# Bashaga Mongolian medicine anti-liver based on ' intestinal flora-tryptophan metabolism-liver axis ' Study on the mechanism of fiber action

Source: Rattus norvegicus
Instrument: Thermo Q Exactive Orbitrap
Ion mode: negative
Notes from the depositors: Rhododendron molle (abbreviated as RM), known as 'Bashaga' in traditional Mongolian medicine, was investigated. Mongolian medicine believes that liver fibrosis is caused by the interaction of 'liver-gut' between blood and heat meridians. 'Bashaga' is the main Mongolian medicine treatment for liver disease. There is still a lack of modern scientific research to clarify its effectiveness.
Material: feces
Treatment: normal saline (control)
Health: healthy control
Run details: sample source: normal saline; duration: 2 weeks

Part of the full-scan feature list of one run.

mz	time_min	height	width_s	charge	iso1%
461.3275	6.96	2.3e5	9	-	-
447.3114	6.96	7.9e4	31	-	-
464.2781	6.96	6.6e4	31	-	-
475.3065	6.96	6.1e4	13	-	-
565.3729	6.96	1.9e4	15	-	-
471.3115	6.99	2.9e5	22	1	30
309.2071	6.99	1.9e5	13	-	-
450.2625	6.99	1.8e5	11	-	-
422.2681	6.99	1.3e5	11	-	-
479.3740	6.99	3.2e4	7	-	-
499.7801	6.99	2.6e4	9	-	-
535.2735	7.03	2.5e5	15	1	35
415.2815	7.03	2.3e5	9	-	-
543.2575	7.03	1.4e5	11	1	39
449.3273	7.03	1.3e5	26	1	30
509.2960	7.03	7.7e4	35	-	-
521.2696	7.03	6.3e4	9	-	-
251.8457	7.03	4.8e4	20	-	-
373.2050	7.03	4.3e4	9	-	-
191.9278	7.03	3.5e4	20	-	-
241.9114	7.03	3.4e4	28	-	-
557.2729	7.03	3.0e4	9	-	-
246.8950	7.03	2.9e4	17	-	-
269.9065	7.03	2.7e4	17	-	-
194.9237	7.03	2.5e4	41	-	-
148.9417	7.03	2.5e4	28	-	-
177.0913	7.03	2.4e4	31	-	-
480.7934	7.03	2.4e4	13	-	-
466.8166	7.03	2.2e4	65	-	-
209.0661	7.03	2.2e4	13	-	-
637.4308	7.03	1.3e4	15	-	-
389.9217	7.03	1.2e4	17	-	-
268.8243	7.03	1.2e4	17	-	-
392.2632	7.06	2.2e5	9	1	27
257.8191	7.06	2.1e5	24	-	-
601.2468	7.06	1.8e5	7	-	-
523.3048	7.06	1.7e5	9	-	-
295.7361	7.06	1.3e5	17	-	-
482.7891	7.06	1.2e5	28	-	-
554.7185	7.06	8.3e4	20	-	-
